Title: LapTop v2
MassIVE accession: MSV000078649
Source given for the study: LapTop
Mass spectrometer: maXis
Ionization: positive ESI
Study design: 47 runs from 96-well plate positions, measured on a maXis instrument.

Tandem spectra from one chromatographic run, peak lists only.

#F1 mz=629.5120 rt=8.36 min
115.1118|82
117.0930|37
173.1534|83
174.1557|35
226.9456|35
272.7026|48
345.2052|54
347.2268|36
371.2383|42
375.2112|78
377.2667|36
625.9156|37
626.4469|65
627.4665|100

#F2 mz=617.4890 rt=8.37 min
136.8928|26
259.1630|28
317.1764|45
329.7469|27
331.1488|48
333.1666|100
334.1718|55
359.1790|28
361.2090|27
527.4084|33
546.0749|29
614.4345|34
615.4206|58
615.4321|50

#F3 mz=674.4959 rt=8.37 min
129.9875|7
226.9534|7
389.2362|6
391.2447|9
417.2238|12
538.3945|6
538.4344|6
640.4455|100
640.9490|55
641.4456|29
641.9462|11
671.4714|16
672.4801|11
672.5197|8

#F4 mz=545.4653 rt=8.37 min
52.9812|7
123.0417|7
139.0721|7
148.0560|7
149.0959|8
185.1354|8
259.1278|8
261.1471|100
262.1530|18
263.1635|15
289.1727|13
289.1800|12
389.3000|9
543.4105|11

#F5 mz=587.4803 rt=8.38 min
223.0839|13
234.0899|15
263.1561|13
277.1390|19
305.1702|14
306.1701|18
307.1910|19
315.1716|14
317.1749|100
318.1752|17
319.1791|14
331.1862|17
397.3777|14
585.4133|33

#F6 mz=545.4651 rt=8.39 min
91.0539|4
135.1124|4
235.1260|4
247.7239|4
253.9755|5
261.1459|100
262.1463|31
263.1328|8
263.1537|5
305.2001|4
383.2178|4
502.2985|4
542.3900|4
543.3967|5

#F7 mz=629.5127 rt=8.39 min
115.1132|57
173.1530|33
203.1822|32
231.1895|29
345.2029|50
346.2077|42
347.2183|50
369.2574|31
415.3289|44
429.2816|54
625.9102|47
626.4275|87
626.9332|38
627.4481|100

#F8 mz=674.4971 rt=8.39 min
249.1118|6
318.1776|7
347.2198|6
391.2524|8
393.2284|8
417.2244|18
418.2287|7
473.3579|6
640.4437|100
640.9454|64
641.4440|38
641.9464|16
671.4722|15
672.4894|8

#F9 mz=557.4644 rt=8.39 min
106.0850|8
145.0968|8
191.1078|9
265.1754|8
277.1363|22
279.1562|9
301.1780|100
302.1821|26
303.1478|9
303.1970|18
304.1917|8
305.1743|13
419.2408|9
555.4252|16

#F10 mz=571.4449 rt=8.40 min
165.0556|22
202.1574|21
217.1182|28
261.1471|27
315.1603|31
317.1711|100
318.1773|53
319.1913|31
415.3169|99
416.3182|35
457.3238|22
554.3762|21
568.4070|23
569.4202|26

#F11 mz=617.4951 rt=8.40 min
111.0807|29
157.0987|27
223.0916|24
272.3079|23
331.1524|23
333.1662|100
334.1683|54
336.1903|28
361.2029|37
363.2127|20
458.5493|19
573.4436|21
614.4376|23
615.4329|34

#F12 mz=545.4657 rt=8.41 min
105.0693|2
119.0892|3
145.0988|4
163.1120|2
261.1460|100
262.1497|17
263.1522|4
275.1559|2
289.1791|3
543.3522|2

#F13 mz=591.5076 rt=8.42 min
255.0542|12
305.1716|32
307.1875|100
308.1877|50
308.2301|12
317.1682|25
318.1732|27
319.1825|26
333.2083|20
360.2323|13
511.2472|12
523.3682|12
589.4456|60
589.5651|12

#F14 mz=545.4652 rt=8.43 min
105.0683|5
119.0909|5
133.0806|5
163.1104|5
223.1075|6
261.1462|100
261.2368|5
262.1478|16
289.1836|9
290.1806|7
291.2016|4
307.2120|5
486.6640|4
543.3940|5

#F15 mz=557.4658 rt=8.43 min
56.0019|16
125.0615|16
129.0695|17
164.1681|17
238.1537|19
261.1629|16
272.1346|16
301.1767|100
302.1820|25
303.1877|32
303.2119|17
331.2144|16
469.3309|16
498.0612|17

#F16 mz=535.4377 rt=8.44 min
129.9861|56
197.9753|56
221.9641|50
246.8113|66
249.1473|53
253.1116|59
261.1083|60
264.1633|95
283.1679|59
393.0517|63
515.4111|55
531.3972|53
532.3665|100
532.4016|59

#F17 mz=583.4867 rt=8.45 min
97.0647|35
105.0738|32
153.1291|30
175.1515|33
182.1038|34
265.2731|33
301.1798|100
303.1498|30
317.1715|74
343.2169|35
473.3589|32
554.1619|33
555.3468|30
581.4361|99

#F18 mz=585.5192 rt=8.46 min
121.1059|15
159.9658|13
233.1231|14
301.1752|26
317.1734|100
329.2186|30
331.2286|14
332.2211|12
340.1658|12
347.2218|12
425.4080|12
555.8481|12
583.3584|12
583.4487|37

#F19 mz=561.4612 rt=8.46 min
167.0804|49
196.1329|44
217.0863|45
261.1467|46
263.1978|53
275.1237|52
275.1559|57
276.1247|46
279.1743|59
307.1979|50
332.2319|44
350.0362|44
559.4022|89
559.5139|100

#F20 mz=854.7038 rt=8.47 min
90.9800|54
226.9517|78
261.1563|78
344.1568|52
544.3284|49
575.3222|62
597.4006|68
598.3899|90
601.3387|100
608.9247|48
643.4482|51
850.6710|49
851.5709|97
852.5632|86

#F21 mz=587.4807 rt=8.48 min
173.1399|7
205.9441|7
207.1014|7
235.1300|10
301.1424|10
303.1512|7
307.1867|27
315.1524|8
317.1716|100
318.1736|18
329.2195|7
333.2042|8
520.4367|7
585.4620|23

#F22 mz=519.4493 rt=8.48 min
95.0805|17
134.0204|13
160.9658|12
202.0078|15
209.1188|11
235.1310|100
236.1314|24
237.1395|13
247.0830|14
298.0929|14
315.1534|11
463.3487|11
478.3470|11
517.3859|44

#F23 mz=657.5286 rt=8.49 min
317.2114|5
361.2386|5
377.2312|7
385.2284|6
399.2112|17
400.2355|7
401.2275|100
402.2319|32
403.2395|9
432.2808|5
653.4906|8
654.5050|8
655.4620|8
655.4890|8

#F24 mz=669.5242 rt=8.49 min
226.9514|70
265.9594|54
361.2299|48
413.2046|53
415.2049|62
415.3189|95
417.2257|63
430.9162|48
579.4122|42
640.4465|48
666.4822|69
667.4617|100
667.4805|70
667.9455|45

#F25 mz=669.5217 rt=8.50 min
226.9503|58
265.9657|27
343.2261|25
391.2475|38
392.2488|24
401.2261|48
417.2261|100
648.0896|29
665.9825|28
666.4780|26
666.5135|38
666.7882|34
667.4698|50
667.9408|55

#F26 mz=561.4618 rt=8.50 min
119.0858|36
121.9938|36
175.0383|35
196.1301|32
219.1420|36
247.9872|36
279.1564|100
305.1693|36
414.3049|33
423.2820|33
458.6736|37
477.3533|36
559.3914|87
559.4399|63

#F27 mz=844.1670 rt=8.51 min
95.0495|31
117.0869|33
179.1266|33
226.9506|32
353.2207|31
585.3538|32
745.5127|35
773.4994|42
775.5506|32
806.4993|34
840.5529|50
841.2521|32
841.5815|99
842.5984|100

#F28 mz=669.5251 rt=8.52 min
226.9526|95
265.9657|48
385.2023|39
389.3106|31
391.2409|45
402.2321|31
415.3235|59
417.2206|42
487.3486|35
647.4471|53
666.4764|42
667.1313|36
667.4522|100
667.9642|41

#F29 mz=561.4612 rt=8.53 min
169.0862|33
211.0696|32
217.2065|31
231.0994|34
261.1436|58
275.1281|62
277.1304|32
307.1841|33
408.2680|35
414.2885|31
491.3693|34
503.3519|31
517.0602|31
559.3953|100

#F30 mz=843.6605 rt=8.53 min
203.1032|31
226.9509|39
265.9625|31
267.1419|27
375.2105|27
389.2329|39
498.9136|37
839.5649|32
839.6747|31
840.5608|35
840.8401|27
841.1371|33
841.5718|100
842.0822|34

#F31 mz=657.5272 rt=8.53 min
146.8341|3
291.1914|4
312.1039|3
317.1737|3
375.2116|6
377.2253|4
400.2245|3
401.2305|100
402.2321|22
403.2358|10
545.3590|3
654.5338|3
654.9357|4
655.4538|9

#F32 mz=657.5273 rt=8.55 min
256.7912|2
273.1915|3
280.3503|3
371.2395|3
375.2171|3
399.2084|3
400.2126|2
401.2291|100
402.2322|36
403.2299|5
654.4439|2
654.4835|3
654.9523|3
655.4655|5

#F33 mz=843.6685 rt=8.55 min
226.9443|25
248.0277|16
265.9647|24
289.1552|17
345.7335|17
430.9172|18
487.2953|26
599.3541|17
617.4379|20
772.5919|19
830.7668|18
840.5764|29
841.5913|100
842.1406|18

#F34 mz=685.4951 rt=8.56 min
165.1298|11
173.1438|13
265.9598|14
359.2384|14
401.2286|100
402.2342|42
403.2407|64
404.2593|12
405.2286|11
429.2577|17
430.2592|24
431.2595|11
491.3642|11
683.4857|39

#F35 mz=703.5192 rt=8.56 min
226.9526|43
362.9234|11
365.1382|11
417.2258|22
418.2291|9
430.9105|15
668.4665|12
669.4652|100
669.9658|64
670.4694|39
670.9716|24
671.4699|9
700.4841|11
701.4905|75

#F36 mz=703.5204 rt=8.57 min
158.9634|6
226.9532|26
261.1487|7
365.1452|11
417.2236|7
430.9091|7
669.4680|100
669.9652|74
670.4659|36
670.9682|7
671.4680|11
699.4742|6
700.5249|7
701.4929|36

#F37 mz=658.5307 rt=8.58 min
115.1125|10
173.1540|22
185.1334|12
214.1602|16
231.1940|13
272.1998|11
313.1994|9
401.2296|100
402.2323|14
403.2459|16
654.9383|16
655.4772|22
655.9521|14
656.4876|12

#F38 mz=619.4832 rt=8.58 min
148.1235|21
151.0028|20
209.0760|59
263.1723|22
275.0121|21
311.2995|19
332.8735|20
345.2021|20
347.2123|20
443.3313|19
532.8598|24
604.4278|20
616.4222|21
617.4420|100

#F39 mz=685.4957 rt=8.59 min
249.1104|14
292.7645|10
345.1998|11
401.2284|100
402.2324|18
403.2462|34
405.2198|11
429.2605|24
430.2599|11
431.2753|19
440.6645|10
654.4199|13
682.4628|10
683.4966|35

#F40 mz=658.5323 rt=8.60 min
115.1093|6
173.1526|25
214.1562|8
226.9513|6
371.2497|6
377.2252|7
401.2293|100
402.2331|27
403.2354|11
592.4906|7
654.9490|8
655.4520|17
656.4422|14
656.4863|12

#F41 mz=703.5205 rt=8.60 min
158.9654|9
226.9519|31
265.9629|7
362.9289|15
551.3164|9
607.3843|10
663.4485|8
669.4648|100
669.9675|83
670.4687|48
670.9741|13
700.4964|7
701.3964|9
701.4926|33

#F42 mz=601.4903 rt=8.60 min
125.1014|5
151.1080|6
226.9504|10
261.1403|5
315.1544|7
317.1736|100
318.1733|35
319.1853|5
343.1887|7
345.2094|12
345.2332|8
347.2197|7
348.2212|7
599.4288|7

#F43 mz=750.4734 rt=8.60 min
333.0669|15
487.1808|15
489.1732|14
669.4606|17
669.9590|14
693.3539|23
694.3558|13
709.3796|100
710.3803|41
711.3802|79
712.3828|16
713.3768|14
747.5375|21
748.5088|25

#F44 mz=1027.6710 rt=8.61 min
158.9635|4
226.9509|9
317.1689|3
362.1979|3
362.2449|3
363.2357|3
365.1353|100
365.1903|5
366.1377|19
367.1442|5
473.3543|3
685.4301|12
686.4418|8
1025.7067|6

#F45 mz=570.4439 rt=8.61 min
158.9686|30
195.0983|20
226.9492|100
261.1467|20
265.9633|24
315.1853|30
482.0729|19
527.3981|19
532.9384|20
541.3909|20
566.8870|23
567.4148|40
568.3870|24
568.5881|22

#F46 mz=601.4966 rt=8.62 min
142.9466|3
169.1116|4
197.9833|3
226.9516|4
235.0896|7
245.1484|3
315.1547|4
317.1714|100
317.2781|3
318.1740|13
319.1845|9
345.2121|4
347.2217|5
599.4312|5

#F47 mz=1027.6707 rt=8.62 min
226.9465|5
265.9643|4
361.2063|4
363.1705|4
365.1349|100
366.1375|24
366.2390|4
582.3731|4
685.4314|16
686.4334|8
787.5534|3
1024.1857|4
1025.6836|3
1027.6812|3

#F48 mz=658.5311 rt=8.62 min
173.1513|10
214.1583|6
225.1055|5
231.1885|9
241.1032|5
401.2284|100
402.2310|34
403.2384|10
411.3673|6
495.2668|11
654.9377|11
655.4451|11
655.4768|9
656.4574|7

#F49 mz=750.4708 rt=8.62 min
331.1449|9
388.2074|7
653.3058|8
685.4349|20
686.4299|9
693.3471|15
694.3548|17
695.3536|10
709.3784|100
710.3825|43
711.3760|59
712.3768|26
747.5290|11
748.5146|10

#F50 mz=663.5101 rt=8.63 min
327.0775|61
383.1424|67
439.2047|100
440.2029|42
440.2331|25
495.2670|100
496.2684|28
551.3301|43
608.3750|36
659.4734|28
660.4648|25
660.5015|23
661.4854|43
661.5293|30

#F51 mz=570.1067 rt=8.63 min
95.9334|28
155.0789|27
226.9505|100
226.9910|28
289.1853|28
301.1789|77
313.0947|26
407.7810|32
499.3811|45
500.3701|28
505.3840|41
546.2125|40
567.4014|40
568.4779|27

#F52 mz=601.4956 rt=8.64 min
105.0857|2
133.0619|3
151.0783|3
202.7853|2
243.1410|2
251.1752|2
311.9870|2
317.1715|100
318.1718|21
319.1841|8
345.2007|3
347.2114|3
347.2394|3
599.4399|6

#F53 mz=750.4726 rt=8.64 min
331.1442|9
669.4723|9
685.4244|7
686.4284|14
693.3502|19
694.3433|12
696.3489|10
709.3790|100
710.3830|67
711.3771|65
712.3825|26
747.5208|7
747.5615|9
748.5134|8

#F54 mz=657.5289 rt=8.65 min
185.1347|5
233.0709|5
275.1732|5
369.2560|6
373.1966|7
401.2301|100
402.2288|35
403.2374|5
404.2516|6
653.5274|7
654.4429|10
654.5356|13
655.4460|8
655.5098|7

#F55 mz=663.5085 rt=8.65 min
327.0754|43
383.1423|27
403.2423|23
439.1942|29
440.2105|20
495.2639|100
495.3276|20
496.2697|22
551.3279|43
552.3322|22
599.4698|21
661.4540|44
661.4823|40
661.5049|38

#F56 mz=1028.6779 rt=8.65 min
158.9617|4
226.9537|7
265.9661|5
287.0923|4
319.1879|4
365.1352|100
366.1391|17
367.1293|5
430.9153|4
685.4380|12
685.4963|3
686.4316|7
686.4412|4
1025.7504|4

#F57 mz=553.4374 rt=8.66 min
142.9375|17
213.0126|12
250.1465|11
263.1978|11
298.3542|14
311.2930|13
312.2059|11
313.1822|100
314.1842|23
378.0819|11
406.7908|12
415.3542|11
551.4106|11
551.6390|17

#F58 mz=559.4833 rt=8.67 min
47.0584|18
64.0888|24
113.0957|20
123.0835|18
261.1426|100
262.1521|20
275.1639|26
300.1705|16
303.2020|18
309.2824|18
448.3243|17
505.3393|16
516.3416|16
557.4278|45

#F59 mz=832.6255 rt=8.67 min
265.9667|27
362.9517|17
418.2284|20
419.9015|19
617.6119|19
631.4293|30
699.5004|18
716.2156|18
764.5621|100
765.5720|50
766.5716|27
829.5865|22
830.6169|26
831.1084|33

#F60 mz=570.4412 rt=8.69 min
226.9530|100
249.1161|39
263.1561|65
265.9649|49
289.1749|53
299.1964|37
331.1929|35
362.9286|37
365.1297|33
458.0398|33
511.3159|33
520.0719|43
548.0329|37
568.3981|35
